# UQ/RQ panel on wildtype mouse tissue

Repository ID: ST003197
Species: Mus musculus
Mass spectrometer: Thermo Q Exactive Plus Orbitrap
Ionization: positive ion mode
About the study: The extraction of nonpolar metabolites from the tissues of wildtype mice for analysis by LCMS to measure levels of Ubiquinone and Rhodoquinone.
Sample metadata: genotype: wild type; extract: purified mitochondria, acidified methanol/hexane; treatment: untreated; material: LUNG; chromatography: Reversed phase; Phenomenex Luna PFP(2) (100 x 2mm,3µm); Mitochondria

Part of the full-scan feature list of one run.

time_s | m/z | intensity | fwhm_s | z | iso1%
535 | 705.513 | 1.4e4 | 7 | - | -
535 | 907.863 | 1.5e4 | 3 | - | -
535 | 687.408 | 1.3e4 | 3 | - | -
535 | 645.498 | 1.8e4 | 3 | - | -
535 | 811.563 | 1.3e4 | 8 | - | -
536 | 727.458 | 1.6e4 | 1 | - | -
536 | 710.508 | 1.9e4 | 19 | - | -
536 | 673.536 | 1.7e4 | 2 | - | -
536 | 774.589 | 1.5e4 | 3 | - | -
536 | 922.723 | 1.4e4 | 1 | - | -
536 | 776.584 | 1.6e4 | 3 | - | -
536 | 727.469 | 1.9e4 | 2 | - | -
536 | 858.670 | 1.6e4 | 4 | - | -
536 | 643.520 | 1.5e4 | 7 | - | -
536 | 735.530 | 1.3e4 | 5 | - | -
536 | 701.405 | 2.5e4 | 5 | - | -
536 | 913.720 | 1.7e4 | 7 | - | -
536 | 791.558 | 1.7e4 | 3 | - | -
536 | 867.682 | 1.6e4 | 7 | 1 | 62
536 | 903.557 | 1.4e4 | 1 | - | -
537 | 689.528 | 1.7e4 | 21 | - | -
537 | 659.509 | 1.5e4 | 7 | - | -
537 | 677.485 | 1.5e4 | 2 | - | -
537 | 774.578 | 1.3e4 | 1 | - | -
537 | 835.579 | 2.0e4 | 6 | - | -
537 | 647.474 | 1.4e4 | 2 | - | -
537 | 730.564 | 2.0e4 | 6 | - | -
537 | 726.452 | 1.7e4 | 6 | - | -
537 | 652.636 | 1.3e4 | 38 | - | -
538 | 939.752 | 1.4e4 | 9 | - | -
538 | 744.581 | 1.8e4 | 19 | - | -
538 | 605.418 | 1.5e4 | 4 | - | -
538 | 789.895 | 1.5e4 | 4 | - | -
538 | 693.468 | 1.4e4 | 2 | - | -
538 | 776.573 | 1.4e4 | 2 | - | -
538 | 649.441 | 2.0e4 | 12 | - | -
538 | 899.742 | 1.4e4 | 1 | - | -
538 | 790.586 | 1.5e4 | 19 | - | -
538 | 774.586 | 1.6e4 | 3 | - | -
538 | 911.710 | 2.3e4 | 3 | 1 | 68
538 | 898.750 | 2.1e4 | 11 | - | -
538 | 863.615 | 1.5e4 | 6 | - | -
538 | 656.524 | 1.5e4 | 14 | - | -
538 | 648.465 | 1.3e4 | 5 | - | -
539 | 751.526 | 2.1e4 | 4 | - | -
539 | 673.529 | 1.7e4 | 3 | - | -
539 | 686.423 | 3.2e4 | 5 | - | -
539 | 704.518 | 2.0e4 | 20 | - | -
539 | 907.853 | 1.8e4 | 2 | - | -
539 | 922.734 | 2.1e4 | 7 | - | -
539 | 920.709 | 1.9e4 | 5 | - | -
540 | 834.596 | 1.4e4 | 2 | - | -
540 | 707.489 | 1.3e4 | 11 | - | -
540 | 677.484 | 1.5e4 | 3 | - | -
540 | 610.631 | 5.1e4 | 2 | - | -
540 | 923.762 | 2.5e4 | 7 | - | -
540 | 922.721 | 1.9e4 | 1 | - | -
540 | 774.446 | 1.9e4 | 2 | - | -
540 | 777.590 | 1.4e4 | 2 | - | -
540 | 867.687 | 1.5e4 | 6 | - | -
540 | 946.722 | 1.3e4 | 7 | 1 | 72
541 | 690.526 | 1.7e4 | 19 | - | -
541 | 689.533 | 1.4e4 | 2 | - | -
541 | 907.853 | 2.0e4 | 4 | - | -
541 | 884.699 | 1.3e4 | 2 | - | -
541 | 601.467 | 1.9e4 | 9 | - | -
541 | 870.715 | 1.6e4 | 7 | - | -
542 | 638.617 | 3.1e4 | 9 | - | -
542 | 789.899 | 1.8e4 | 52 | - | -
542 | 717.555 | 1.4e4 | 7 | - | -
542 | 883.680 | 1.8e4 | 6 | - | -
542 | 749.547 | 1.3e4 | 5 | - | -
542 | 811.559 | 1.4e4 | 4 | - | -
542 | 869.705 | 2.8e4 | 19 | - | -
542 | 909.691 | 2.6e4 | 15 | - | -
542 | 669.427 | 2.6e4 | 22 | - | -
542 | 835.577 | 2.6e4 | 4 | - | -
542 | 879.613 | 2.5e4 | 20 | 1 | 80
542 | 792.584 | 2.2e4 | 14 | - | -
542 | 863.621 | 2.0e4 | 6 | - | -
542 | 907.662 | 2.0e4 | 7 | - | -
542 | 605.417 | 1.8e4 | 20 | - | -
542 | 655.382 | 1.8e4 | 6 | - | -
542 | 885.699 | 1.8e4 | 4 | - | -
542 | 967.659 | 1.6e4 | 2 | - | -
542 | 951.661 | 1.6e4 | 2 | - | -
542 | 924.765 | 1.5e4 | 9 | - | -
542 | 939.743 | 1.4e4 | 2 | - | -
542 | 633.648 | 1.3e4 | 1 | - | -
542 | 730.424 | 2.8e4 | 12 | - | -
542 | 819.596 | 1.7e4 | 3 | 1 | 73
542 | 885.696 | 1.7e4 | 7 | - | -
542 | 656.527 | 1.5e4 | 6 | - | -
542 | 884.687 | 1.5e4 | 11 | - | -
542 | 794.609 | 1.3e4 | 3 | - | -
543 | 704.513 | 2.0e4 | 4 | - | -
543 | 871.721 | 2.0e4 | 8 | - | -
543 | 867.692 | 1.9e4 | 4 | - | -
543 | 858.665 | 1.7e4 | 6 | - | -
543 | 724.517 | 1.5e4 | 6 | - | -
543 | 912.725 | 1.4e4 | 2 | - | -
543 | 925.756 | 1.4e4 | 6 | - | -
543 | 788.606 | 1.9e4 | 6 | - | -
543 | 907.867 | 1.7e4 | 3 | - | -
543 | 619.436 | 1.5e4 | 2 | - | -
543 | 727.463 | 1.7e4 | 9 | - | -
543 | 693.471 | 1.6e4 | 3 | - | -
543 | 832.638 | 1.5e4 | 3 | - | -
543 | 645.506 | 1.9e4 | 16 | - | -
543 | 891.675 | 1.4e4 | 3 | - | -
543 | 788.896 | 2.6e4 | 76 | - | -
543 | 659.515 | 1.4e4 | 1 | - | -
544 | 922.735 | 2.2e4 | 5 | - | -
544 | 762.563 | 1.7e4 | 17 | - | -
544 | 863.610 | 1.6e4 | 1 | - | -
544 | 790.586 | 1.5e4 | 28 | - | -
544 | 918.704 | 1.4e4 | 1 | - | -
544 | 673.529 | 1.5e4 | 4 | - | -
544 | 767.537 | 1.7e4 | 1 | - | -
545 | 879.615 | 2.1e4 | 3 | - | -
545 | 713.446 | 2.0e4 | 1 | - | -
545 | 677.484 | 1.7e4 | 5 | - | -
545 | 898.762 | 1.6e4 | 2 | - | -
545 | 871.710 | 1.4e4 | 1 | - | -
545 | 761.578 | 1.4e4 | 6 | - | -
545 | 746.562 | 1.6e4 | 15 | - | -
545 | 682.487 | 2.0e4 | 15 | - | -
545 | 793.599 | 1.9e4 | 6 | - | -
545 | 791.558 | 1.6e4 | 5 | - | -
545 | 610.615 | 5.2e4 | 11 | - | -
546 | 686.422 | 3.1e4 | 4 | - | -
546 | 645.500 | 1.9e4 | 3 | - | -
546 | 730.549 | 1.8e4 | 1 | - | -
546 | 867.682 | 1.6e4 | 2 | - | -
546 | 907.853 | 1.6e4 | 1 | - | -
546 | 867.689 | 1.7e4 | 4 | - | -
546 | 659.510 | 1.6e4 | 16 | - | -
546 | 775.580 | 1.4e4 | 3 | - | -
546 | 767.531 | 1.7e4 | 2 | - | -
547 | 686.543 | 2.3e4 | 14 | - | -
547 | 751.537 | 1.8e4 | 3 | - | -
547 | 611.618 | 2.5e4 | 37 | - | -
547 | 907.863 | 1.5e4 | 2 | - | -
547 | 814.640 | 1.3e4 | 4 | - | -
547 | 811.562 | 1.6e4 | 14 | - | -
547 | 731.491 | 1.9e4 | 32 | - | -
547 | 710.504 | 1.9e4 | 3 | - | -
547 | 871.721 | 1.8e4 | 2 | - | -
547 | 924.759 | 1.4e4 | 3 | - | -
547 | 935.884 | 1.6e4 | 29 | - | -
547 | 917.699 | 1.5e4 | 3 | - | -
547 | 610.616 | 5.5e4 | 6 | - | -
547 | 635.463 | 3.2e4 | 59 | - | -
547 | 730.557 | 1.9e4 | 1 | - | -
547 | 907.681 | 1.7e4 | 1 | - | -
547 | 689.528 | 1.7e4 | 17 | - | -
547 | 601.463 | 1.5e4 | 1 | - | -
547 | 639.617 | 1.4e4 | 7 | - | -
547 | 751.527 | 1.8e4 | 1 | - | -
547 | 880.619 | 1.6e4 | 7 | - | -
547 | 705.512 | 1.6e4 | 11 | - | -
547 | 925.759 | 1.5e4 | 1 | - | -
547 | 797.534 | 1.5e4 | 5 | - | -
548 | 710.514 | 1.5e4 | 2 | - | -
548 | 837.584 | 1.4e4 | 6 | - | -
548 | 693.470 | 1.5e4 | 1 | - | -
548 | 738.537 | 1.4e4 | 4 | - | -
548 | 884.697 | 1.4e4 | 2 | - | -
548 | 891.690 | 1.4e4 | 2 | - | -
548 | 746.566 | 1.7e4 | 3 | - | -
548 | 689.535 | 1.6e4 | 2 | - | -
549 | 713.444 | 2.0e4 | 11 | - | -
549 | 854.583 | 1.6e4 | 13 | - | -
549 | 792.590 | 2.0e4 | 3 | - | -
549 | 648.464 | 1.4e4 | 3 | - | -
549 | 907.667 | 1.4e4 | 2 | - | -
549 | 894.708 | 2.4e4 | 30 | - | -
549 | 863.623 | 1.6e4 | 3 | - | -
550 | 710.509 | 2.0e4 | 8 | - | -
550 | 776.579 | 1.7e4 | 18 | - | -
550 | 717.564 | 1.5e4 | 1 | - | -
550 | 751.529 | 2.1e4 | 3 | - | -
550 | 639.617 | 1.4e4 | 5 | - | -
550 | 788.616 | 1.7e4 | 1 | - | -
550 | 616.587 | 4.8e4 | 78 | - | -
550 | 792.585 | 1.9e4 | 10 | - | -
550 | 686.435 | 2.8e4 | 2 | - | -
550 | 638.617 | 2.7e4 | 16 | - | -
551 | 870.713 | 1.8e4 | 9 | - | -
551 | 871.710 | 1.7e4 | 1 | - | -
551 | 910.700 | 1.4e4 | 6 | - | -
551 | 863.611 | 1.5e4 | 1 | - | -
551 | 643.526 | 1.5e4 | 2 | - | -
551 | 686.544 | 2.3e4 | 1 | - | -
551 | 673.533 | 2.2e4 | 14 | - | -
551 | 693.486 | 1.7e4 | 2 | - | -
551 | 624.605 | 1.4e4 | 7 | - | -
551 | 666.463 | 1.4e4 | 5 | - | -
551 | 832.633 | 1.4e4 | 5 | - | -
551 | 880.623 | 1.5e4 | 2 | - | -
551 | 924.768 | 1.5e4 | 2 | - | -
551 | 946.721 | 1.4e4 | 4 | - | -
552 | 732.561 | 2.1e4 | 3 | - | -
552 | 898.749 | 2.0e4 | 3 | 1 | 59
552 | 907.661 | 1.9e4 | 2 | - | -
552 | 871.726 | 1.9e4 | 4 | - | -
552 | 885.695 | 1.6e4 | 8 | - | -
552 | 935.725 | 1.6e4 | 1 | - | -
552 | 891.681 | 1.4e4 | 5 | 1 | 83
552 | 707.487 | 1.4e4 | 16 | - | -
552 | 868.694 | 1.4e4 | 12 | - | -
552 | 748.552 | 2.3e4 | 25 | - | -
552 | 835.576 | 2.0e4 | 7 | - | -
552 | 746.568 | 1.6e4 | 6 | - | -
552 | 701.407 | 3.2e4 | 19 | - | -
552 | 917.704 | 1.9e4 | 5 | 1 | 79
552 | 937.721 | 1.5e4 | 19 | - | -
552 | 774.576 | 1.5e4 | 1 | 1 | 78
552 | 719.552 | 1.4e4 | 3 | - | -
552 | 883.670 | 1.4e4 | 1 | - | -
552 | 935.702 | 1.5e4 | 2 | - | -
552 | 724.518 | 1.3e4 | 4 | - | -
553 | 835.583 | 1.7e4 | 2 | - | -
553 | 726.449 | 1.5e4 | 2 | - | -
553 | 793.607 | 1.8e4 | 1 | - | -
553 | 883.683 | 1.5e4 | 1 | - | -
553 | 832.634 | 1.4e4 | 2 | - | -
553 | 793.595 | 2.2e4 | 9 | - | -
553 | 649.438 | 1.8e4 | 1 | - | -
553 | 867.681 | 1.3e4 | 2 | - | -
554 | 693.457 | 1.4e4 | 1 | - | -
554 | 732.555 | 2.4e4 | 23 | - | -
554 | 767.527 | 1.6e4 | 2 | - | -
554 | 610.615 | 4.6e4 | 7 | - | -
555 | 645.499 | 1.7e4 | 2 | - | -
555 | 907.671 | 1.3e4 | 1 | - | -
555 | 880.613 | 1.8e4 | 5 | - | -
555 | 777.581 | 1.4e4 | 10 | - | -
555 | 870.703 | 1.8e4 | 6 | - | -
555 | 837.585 | 1.6e4 | 5 | - | -
555 | 891.681 | 1.5e4 | 2 | - | -
555 | 730.565 | 2.0e4 | 3 | - | -
556 | 924.762 | 1.7e4 | 3 | - | -
556 | 677.482 | 1.6e4 | 2 | - | -
556 | 648.474 | 1.6e4 | 3 | - | -
556 | 935.700 | 1.6e4 | 4 | - | -
556 | 894.715 | 1.7e4 | 1 | - | -
556 | 774.592 | 1.5e4 | 2 | - | -
556 | 935.719 | 1.4e4 | 1 | - | -
556 | 880.629 | 1.5e4 | 2 | - | -
556 | 746.562 | 1.8e4 | 5 | - | -
556 | 727.463 | 1.8e4 | 14 | - | -
556 | 744.582 | 1.8e4 | 3 | - | -
557 | 751.532 | 1.9e4 | 4 | - | -
557 | 885.698 | 1.6e4 | 7 | - | -
557 | 639.617 | 1.5e4 | 2 | - | -
557 | 933.690 | 1.7e4 | 8 | - | -
557 | 910.693 | 1.7e4 | 4 | - | -
557 | 832.630 | 1.5e4 | 2 | - | -
558 | 730.564 | 2.3e4 | 4 | - | -
558 | 951.669 | 1.6e4 | 2 | - | -
558 | 911.708 | 2.5e4 | 25 | 1 | 55
558 | 909.691 | 2.2e4 | 19 | - | -
558 | 935.716 | 2.0e4 | 3 | 1 | 60
558 | 791.557 | 1.9e4 | 11 | - | -
558 | 836.584 | 1.9e4 | 24 | - | -
558 | 898.753 | 1.9e4 | 14 | - | -
558 | 863.618 | 1.8e4 | 10 | - | -
558 | 913.719 | 1.6e4 | 8 | - | -
558 | 883.684 | 1.6e4 | 5 | - | -
558 | 757.466 | 1.6e4 | 16 | - | -
558 | 858.667 | 1.5e4 | 5 | 1 | 52
558 | 951.658 | 1.5e4 | 2 | - | -
558 | 611.355 | 1.4e4 | 5 | - | -
558 | 897.732 | 4.8e4 | 20 | - | -
558 | 921.730 | 4.7e4 | 26 | - | -
558 | 869.707 | 3.5e4 | 5 | 1 | 61
558 | 923.760 | 3.2e4 | 15 | - | -
558 | 879.609 | 2.6e4 | 13 | 1 | 67
558 | 730.423 | 2.5e4 | 18 | - | -
558 | 867.691 | 2.5e4 | 2 | - | -
558 | 871.718 | 2.3e4 | 2 | - | -
558 | 835.576 | 2.1e4 | 6 | - | -
558 | 649.435 | 2.0e4 | 2 | - | -
558 | 791.550 | 1.8e4 | 6 | - | -
558 | 884.687 | 1.6e4 | 6 | - | -
558 | 819.599 | 1.5e4 | 16 | 1 | 70
558 | 687.407 | 1.5e4 | 3 | 1 | 33
558 | 943.714 | 1.3e4 | 4 | 1 | 66
559 | 811.557 | 1.3e4 | 1 | - | -
559 | 814.643 | 1.5e4 | 13 | 1 | 61
559 | 762.561 | 1.4e4 | 11 | - | -
559 | 892.686 | 1.3e4 | 7 | - | -
559 | 701.405 | 2.5e4 | 3 | - | -
559 | 753.512 | 2.3e4 | 9 | - | -
559 | 924.760 | 1.4e4 | 1 | - | -
559 | 686.544 | 2.7e4 | 13 | - | -
559 | 744.591 | 1.3e4 | 2 | - | -
560 | 645.505 | 2.1e4 | 14 | - | -
560 | 793.603 | 2.1e4 | 1 | - | -
560 | 788.611 | 2.0e4 | 20 | - | -
560 | 776.585 | 1.6e4 | 2 | - | -
560 | 797.527 | 1.4e4 | 1 | - | -
560 | 792.575 | 1.6e4 | 1 | - | -
560 | 924.764 | 1.5e4 | 1 | - | -
560 | 700.553 | 1.4e4 | 1 | - | -
560 | 682.481 | 1.6e4 | 2 | - | -
560 | 649.444 | 1.5e4 | 4 | - | -
560 | 690.524 | 1.9e4 | 14 | - | -
560 | 700.558 | 1.6e4 | 9 | - | -
561 | 726.454 | 1.9e4 | 25 | - | -
561 | 605.424 | 1.5e4 | 2 | - | -
561 | 727.463 | 1.8e4 | 5 | - | -
561 | 870.704 | 1.7e4 | 2 | - | -
561 | 656.526 | 1.5e4 | 16 | - | -
561 | 835.577 | 2.1e4 | 4 | 1 | 63
561 | 946.726 | 1.3e4 | 4 | - | -
561 | 717.553 | 1.4e4 | 8 | - | -
561 | 677.485 | 1.7e4 | 7 | - | -
561 | 811.566 | 1.4e4 | 3 | - | -
562 | 884.696 | 1.6e4 | 5 | - | -
562 | 792.584 | 2.1e4 | 3 | - | -
562 | 858.675 | 1.5e4 | 3 | - | -
562 | 686.422 | 3.7e4 | 18 | - | -
562 | 879.609 | 2.7e4 | 3 | - | -
562 | 713.443 | 2.1e4 | 9 | - | -
562 | 880.625 | 1.7e4 | 3 | - | -
562 | 744.581 | 1.6e4 | 14 | - | -
562 | 776.584 | 1.4e4 | 1 | - | -
562 | 834.600 | 1.4e4 | 5 | - | -
562 | 660.493 | 2.7e4 | 38 | - | -
562 | 836.585 | 1.5e4 | 3 | 1 | 63
562 | 912.721 | 1.5e4 | 1 | - | -
562 | 730.424 | 2.7e4 | 9 | - | -
562 | 687.408 | 1.3e4 | 2 | - | -
563 | 793.595 | 2.2e4 | 1 | - | -
563 | 659.508 | 1.5e4 | 3 | - | -
563 | 633.456 | 1.3e4 | 3 | - | -
563 | 907.657 | 2.4e4 | 11 | - | -
563 | 923.766 | 2.4e4 | 2 | - | -
563 | 835.576 | 2.3e4 | 6 | - | -
563 | 883.674 | 1.9e4 | 4 | - | -
563 | 666.465 | 1.6e4 | 9 | - | -
563 | 905.616 | 1.6e4 | 2 | - | -
563 | 880.609 | 1.5e4 | 2 | - | -
563 | 706.510 | 1.3e4 | 14 | - | -
563 | 748.560 | 1.8e4 | 2 | - | -
563 | 717.560 | 1.4e4 | 2 | - | -
563 | 635.464 | 3.1e4 | 18 | - | -
564 | 605.418 | 2.1e4 | 20 | - | -
564 | 792.589 | 1.8e4 | 1 | - | -
564 | 834.604 | 1.5e4 | 6 | - | -
564 | 721.493 | 1.5e4 | 3 | - | -
564 | 737.551 | 3.0e4 | 13 | - | -
564 | 669.426 | 2.6e4 | 36 | - | -
564 | 879.605 | 2.5e4 | 2 | - | -
564 | 883.682 | 1.7e4 | 14 | - | -
564 | 673.529 | 1.6e4 | 4 | - | -
564 | 910.698 | 1.6e4 | 6 | - | -
564 | 731.499 | 1.5e4 | 2 | - | -
564 | 902.694 | 1.4e4 | 4 | - | -
564 | 937.703 | 1.3e4 | 3 | - | -
564 | 749.548 | 1.3e4 | 6 | - | -
564 | 917.704 | 2.2e4 | 13 | - | -
564 | 601.469 | 2.1e4 | 20 | - | -
564 | 943.716 | 1.3e4 | 1 | - | -
564 | 869.708 | 3.3e4 | 15 | 1 | 56
564 | 871.723 | 1.9e4 | 4 | - | -
564 | 648.468 | 1.3e4 | 4 | - | -
564 | 777.586 | 1.5e4 | 12 | - | -
564 | 775.579 | 1.5e4 | 13 | - | -
564 | 757.462 | 1.4e4 | 2 | - | -
565 | 649.442 | 2.0e4 | 18 | - | -
565 | 885.700 | 1.9e4 | 8 | - | -
565 | 935.700 | 1.8e4 | 3 | - | -
565 | 774.447 | 1.8e4 | 13 | - | -
565 | 811.556 | 1.8e4 | 2 | - | -
565 | 913.714 | 1.6e4 | 3 | - | -
565 | 619.436 | 1.5e4 | 12 | - | -
565 | 629.501 | 1.5e4 | 5 | - | -
565 | 858.668 | 1.4e4 | 3 | - | -
565 | 610.614 | 5.1e4 | 6 | - | -
565 | 791.548 | 1.6e4 | 1 | - | -
565 | 643.519 | 1.5e4 | 28 | - | -
565 | 649.452 | 1.3e4 | 2 | - | -
565 | 719.546 | 1.3e4 | 7 | - | -
566 | 792.582 | 2.1e4 | 6 | - | -
566 | 751.528 | 2.0e4 | 10 | - | -
566 | 689.530 | 1.5e4 | 2 | - | -
566 | 748.553 | 2.1e4 | 2 | - | -
566 | 733.545 | 1.4e4 | 4 | - | -
566 | 832.636 | 1.4e4 | 2 | - | -
566 | 610.630 | 4.4e4 | 1 | - | -
566 | 854.582 | 1.7e4 | 12 | - | -
566 | 774.585 | 1.7e4 | 25 | - | -
566 | 686.427 | 3.1e4 | 2 | - | -
566 | 656.525 | 1.4e4 | 3 | - | -
566 | 811.565 | 1.4e4 | 3 | - | -
567 | 689.527 | 1.7e4 | 13 | - | -
567 | 673.538 | 1.7e4 | 3 | - | -
